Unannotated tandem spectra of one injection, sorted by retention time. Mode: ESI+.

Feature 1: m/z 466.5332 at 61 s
466.535   999 / 242.285   49 / 214.918   44 / 362.888   34 / 332.697   33 / 370.181   31 / 298.353   30 / 333.783   30 / 243.014   29 / 357.991   29

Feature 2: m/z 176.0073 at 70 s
106.999   999 / 97.994   645 / 137.002   596 / 146.007   287 / 101.002   277 / 116.006   201 / 137.997   151 / 98.992   150 / 140.007   97 / 107.997   91

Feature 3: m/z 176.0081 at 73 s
137.001   999 / 97.995   765 / 101.002   448 / 146.007   416 / 106.999   382 / 116.005   149 / 107.997   121 / 120.001   117 / 134.955   91 / 73.064   87

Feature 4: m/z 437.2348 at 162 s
437.238   999 / 241.104   242 / 236.074   135 / 328.148   135 / 359.110   128 / 147.117   125 / 207.108   121 / 239.131   121 / 308.042   121 / 400.400   119

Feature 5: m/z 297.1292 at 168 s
219.099   999 / 297.132   343 / 279.124   129 / 220.101   125 / 159.076   90 / 237.111   82 / 257.252   75 / 101.003   73 / 295.144   67 / 153.081   61

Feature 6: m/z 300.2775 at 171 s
300.277   999 / 223.096   149 / 221.112   96 / 257.243   85 / 298.131   80 / 122.113   79 / 253.091   77 / 223.962   73 / 219.103   72 / 224.937   68

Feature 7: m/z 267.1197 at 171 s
267.121   999 / 193.086   139 / 265.148   103 / 147.079   77 / 265.182   74 / 190.142   57 / 167.069   52 / 111.042   50 / 191.079   49 / 205.060   49

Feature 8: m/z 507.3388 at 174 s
365.278   999 / 507.340   316 / 267.121   314 / 241.109   213 / 366.282   209 / 234.183   127 / 289.142   109 / 217.072   83 / 266.107   80 / 349.076   76

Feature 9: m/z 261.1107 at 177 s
261.111   999 / 183.134   279 / 259.127   217 / 219.092   148 / 176.067   146 / 159.125   111 / 137.996   109 / 107.074   103 / 150.019   101 / 190.089   101

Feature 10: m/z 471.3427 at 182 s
329.281   999 / 471.342   368 / 212.202   356 / 330.282   276 / 354.272   249 / 142.119   223 / 469.180   192 / 156.100   185 / 469.173   171 / 454.350   131

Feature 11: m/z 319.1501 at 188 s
162.973   999 / 240.986   459 / 319.151   381 / 145.100   168 / 317.131   157 / 205.076   131 / 183.979   129 / 233.123   114 / 157.106   106 / 237.102   103

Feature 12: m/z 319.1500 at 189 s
162.974   999 / 240.990   481 / 319.147   189 / 131.086   179 / 173.132   143 / 317.216   131 / 317.125   95 / 215.089   89 / 243.145   89 / 165.132   87

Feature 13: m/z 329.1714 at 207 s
329.173   999 / 109.064   238 / 295.167   223 / 153.097   153 / 161.096   153 / 149.096   141 / 275.189   133 / 177.093   127 / 171.116   113 / 139.074   110

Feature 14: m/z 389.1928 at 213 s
343.152   999 / 191.068   571 / 231.099   352 / 245.115   242 / 199.072   182 / 325.143   168 / 285.149   159 / 355.190   152 / 389.195   151 / 344.156   134

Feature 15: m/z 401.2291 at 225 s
401.229   999 / 399.215   596 / 353.168   399 / 323.166   279 / 269.154   195 / 382.215   175 / 312.167   171 / 354.173   160 / 245.120   156 / 211.062   154

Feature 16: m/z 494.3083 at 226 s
494.306   999 / 381.220   358 / 492.348   84 / 492.262   78 / 363.210   75 / 382.221   75 / 117.070   58 / 169.084   58 / 242.065   57 / 135.119   56

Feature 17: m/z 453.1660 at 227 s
256.154   999 / 453.165   201 / 257.156   189 / 229.087   97 / 212.198   92 / 211.064   89 / 436.301   84 / 132.101   79 / 247.090   75 / 451.215   71

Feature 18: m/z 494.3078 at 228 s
494.309   999 / 381.224   119 / 492.348   63 / 492.278   48 / 491.345   44 / 382.237   43 / 383.227   33 / 245.159   31 / 456.292   25 / 415.190   25

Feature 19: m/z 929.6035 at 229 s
476.299   999 / 477.303   318 / 363.212   190 / 478.307   65 / 364.212   62 / 615.276   45 / 494.301   43 / 220.972   42 / 217.119   41 / 439.232   41

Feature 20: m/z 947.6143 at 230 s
494.307   999 / 476.299   358 / 495.309   230 / 477.307   99 / 492.272   80 / 381.224   79 / 496.318   46

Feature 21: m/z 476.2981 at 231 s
476.297   999 / 363.214   128 / 219.069   79 / 303.125   72 / 364.222   72 / 339.148   70 / 169.014   67 / 329.104   67 / 237.161   65 / 235.087   64

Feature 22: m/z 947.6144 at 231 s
494.309   999 / 476.298   381 / 495.311   268 / 477.304   118 / 492.276   90 / 381.227   86 / 496.318   42 / 363.217   41

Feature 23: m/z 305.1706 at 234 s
245.115   999 / 205.086   723 / 204.110   495 / 206.115   420 / 303.129   201 / 246.116   198 / 164.079   196 / 264.194   173 / 266.089   166 / 147.076   156

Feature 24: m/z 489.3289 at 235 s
489.330   999 / 278.136   161 / 165.053   95 / 167.066   47 / 376.251   32 / 283.153   25 / 161.108   24 / 413.280   24 / 369.133   22 / 487.313   22

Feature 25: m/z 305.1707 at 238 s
205.084   999 / 305.170   877 / 147.077   559 / 165.051   310 / 193.083   212 / 264.195   205 / 164.081   180 / 179.065   164 / 265.203   164 / 287.162   147

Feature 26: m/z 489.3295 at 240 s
489.331   999 / 278.137   121 / 165.052   88 / 487.315   26 / 279.140   25 / 234.179   16 / 280.152   13 / 167.069   11 / 379.210   10 / 166.055   8

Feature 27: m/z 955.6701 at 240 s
489.330   999 / 490.331   320 / 278.137   239 / 491.341   137 / 165.050   89 / 279.139   65 / 488.318   56 / 487.307   51 / 492.336   48

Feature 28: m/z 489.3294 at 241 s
489.331   999 / 278.137   128 / 165.053   89 / 487.313   37 / 167.067   25 / 234.183   17 / 235.188   10 / 376.246   7 / 166.055   6 / 276.118   6

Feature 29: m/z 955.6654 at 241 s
489.330   999 / 278.135   521 / 490.333   298 / 491.341   146 / 165.053   130 / 487.313   102 / 279.141   82 / 280.134   44 / 494.327   42 / 459.187   41

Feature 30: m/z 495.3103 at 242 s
492.285   999 / 493.300   993 / 495.314   690 / 381.226   553 / 281.150   505 / 379.205   422 / 211.085   369 / 326.991   345 / 369.120   333 / 148.135   321

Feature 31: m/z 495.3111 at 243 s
495.311   999 / 381.226   871 / 492.293   724 / 492.347   596 / 493.294   517 / 493.352   303 / 379.209   272 / 382.221   248 / 282.172   227 / 492.226   210

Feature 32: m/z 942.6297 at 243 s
489.328   999 / 278.138   340 / 490.333   275 / 165.054   200 / 487.311   197 / 494.309   164 / 476.297   117 / 477.304   92 / 370.919   89 / 488.040   87

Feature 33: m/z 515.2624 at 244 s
515.264   999 / 513.325   140 / 318.127   132 / 422.956   111 / 200.026   108 / 421.431   105 / 256.154   94 / 341.074   94 / 368.872   93 / 340.198   91

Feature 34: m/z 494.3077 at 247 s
494.309   999 / 491.344   317 / 492.350   189 / 492.273   123 / 381.224   73 / 167.066   54 / 280.151   47 / 394.216   28 / 199.142   27 / 395.215   25

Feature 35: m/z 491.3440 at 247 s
491.345   999 / 167.068   602 / 489.331   448 / 280.150   203 / 381.222   200 / 363.215   144 / 165.050   134 / 278.136   130 / 346.208   123 / 168.072   93

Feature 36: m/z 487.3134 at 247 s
487.315   999 / 280.148   509 / 167.069   474 / 278.140   401 / 163.039   280 / 485.291   232 / 165.053   229 / 250.911   197 / 298.125   191 / 304.003   178

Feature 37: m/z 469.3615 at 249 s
256.154   999 / 258.169   276 / 467.346   226 / 274.166   154 / 212.201   148 / 240.158   138 / 259.172   127 / 156.104   124 / 132.102   116 / 223.075   89

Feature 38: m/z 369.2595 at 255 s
369.262   999 / 295.189   514 / 283.189   171 / 351.251   169 / 269.172   95 / 271.184   65 / 98.035   63 / 253.175   57 / 113.021   51 / 289.172   49

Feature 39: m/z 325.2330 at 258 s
325.237   999 / 323.215   227 / 159.127   100 / 285.283   98 / 246.158   84 / 131.087   83 / 161.101   83 / 162.054   83 / 305.177   81 / 273.008   80

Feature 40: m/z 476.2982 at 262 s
476.297   999 / 181.016   97 / 363.208   75 / 400.233   63 / 254.102   57 / 163.070   54 / 451.307   54 / 307.993   50 / 194.986   49 / 247.122   49

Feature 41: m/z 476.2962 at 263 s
476.297   999 / 363.210   165 / 251.129   75 / 276.144   69 / 325.052   69 / 247.192   68 / 341.241   67 / 361.172   67 / 272.163   65 / 290.050   65

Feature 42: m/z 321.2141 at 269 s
221.126   999 / 222.129   199 / 321.215   170 / 162.973   88 / 191.115   84 / 319.226   54 / 319.133   54 / 206.115   53 / 189.127   44 / 277.054   43

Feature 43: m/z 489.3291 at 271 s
489.332   999 / 376.248   706 / 378.250   180 / 376.296   133 / 423.214   119 / 377.245   108 / 207.980   104 / 375.241   100 / 61.090   98 / 238.134   98

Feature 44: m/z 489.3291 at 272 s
489.330   999 / 376.248   250 / 377.250   138 / 487.309   50 / 443.141   32 / 236.117   26 / 321.123   23 / 413.259   22 / 401.887   21 / 209.069   20

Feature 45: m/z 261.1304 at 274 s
261.132   999 / 259.123   155 / 259.280   134 / 130.086   122 / 183.148   96 / 100.077   94 / 158.058   87 / 165.091   87 / 215.106   82 / 259.170   82

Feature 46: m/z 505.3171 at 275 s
505.314   999 / 209.056   125 / 441.120   101 / 347.158   98 / 315.110   95 / 283.006   93 / 503.283   90 / 117.029   82 / 293.180   80 / 502.300   80

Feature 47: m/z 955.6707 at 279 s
489.332   999 / 490.334   242 / 491.340   242 / 376.245   182 / 187.042   95 / 401.169   89 / 761.332   88 / 225.131   84 / 221.123   82 / 446.163   82

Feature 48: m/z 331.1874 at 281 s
165.053   999 / 331.185   344 / 257.114   293 / 245.112   265 / 313.171   133 / 288.946   129 / 206.111   117 / 231.103   111 / 133.103   110 / 166.056   101

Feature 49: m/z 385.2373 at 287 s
309.204   999 / 310.206   221 / 239.092   126 / 307.159   110 / 235.130   108 / 227.118   99 / 149.028   85 / 383.262   85 / 274.209   83 / 91.056   82

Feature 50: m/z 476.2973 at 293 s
476.298   999 / 363.211   265 / 374.928   102 / 135.003   98 / 310.200   98 / 474.132   98 / 342.370   91 / 461.314   90 / 360.105   88 / 245.967   86

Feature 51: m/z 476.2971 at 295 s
476.298   999 / 399.178   128 / 167.066   106 / 473.283   106 / 440.171   98 / 363.207   92 / 370.141   92 / 338.137   90 / 376.174   90 / 198.972   87

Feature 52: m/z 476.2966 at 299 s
476.298   999 / 363.215   162 / 428.171   63 / 351.125   59 / 364.214   55 / 409.174   55 / 149.091   53 / 215.051   53 / 175.075   50 / 369.132   48

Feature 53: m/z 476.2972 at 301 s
476.296   999 / 442.258   147 / 363.210   133 / 435.210   88 / 274.176   77 / 364.214   75 / 317.138   71 / 149.096   67 / 377.204   67 / 450.482   65

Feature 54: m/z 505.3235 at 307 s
505.325   999 / 153.049   239 / 181.046   220 / 470.796   125 / 266.137   123 / 488.312   110 / 190.122   99 / 460.327   95 / 392.242   94 / 163.145   92

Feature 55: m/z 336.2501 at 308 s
336.251   999 / 165.111   310 / 318.239   239 / 194.117   174 / 180.098   137 / 334.234   93 / 319.246   80 / 164.105   76 / 258.277   76 / 259.284   73

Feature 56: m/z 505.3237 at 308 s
505.324   999 / 181.046   144 / 250.146   100 / 266.142   96 / 303.209   90 / 465.350   84 / 81.062   82 / 377.136   79 / 211.065   75 / 234.190   71

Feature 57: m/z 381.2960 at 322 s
381.299   999 / 267.159   215 / 361.174   200 / 299.204   155 / 113.020   145 / 326.129   113 / 379.193   107 / 355.159   100 / 252.087   98 / 191.068   86

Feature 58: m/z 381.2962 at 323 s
381.299   999 / 379.185   175 / 361.173   139 / 241.083   136 / 133.073   106 / 212.080   105 / 337.177   80 / 370.740   79 / 263.038   76 / 377.235   75

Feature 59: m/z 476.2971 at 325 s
476.299   999 / 363.218   81 / 186.031   62 / 352.697   61 / 432.907   61 / 257.103   60 / 342.125   60 / 258.161   59 / 231.146   55 / 405.282   54

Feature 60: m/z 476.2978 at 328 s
476.298   999 / 363.212   153 / 473.173   62 / 355.126   59 / 474.286   58 / 297.946   57 / 408.951   57 / 474.708   57 / 433.834   56 / 453.151   55

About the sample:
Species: Cyanobacteria
Mass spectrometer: maXis
Preparation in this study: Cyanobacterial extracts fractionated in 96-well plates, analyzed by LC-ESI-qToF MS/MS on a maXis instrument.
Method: LC-ESI-qToF MS/MS, maXis
Study: Cyanobacteria
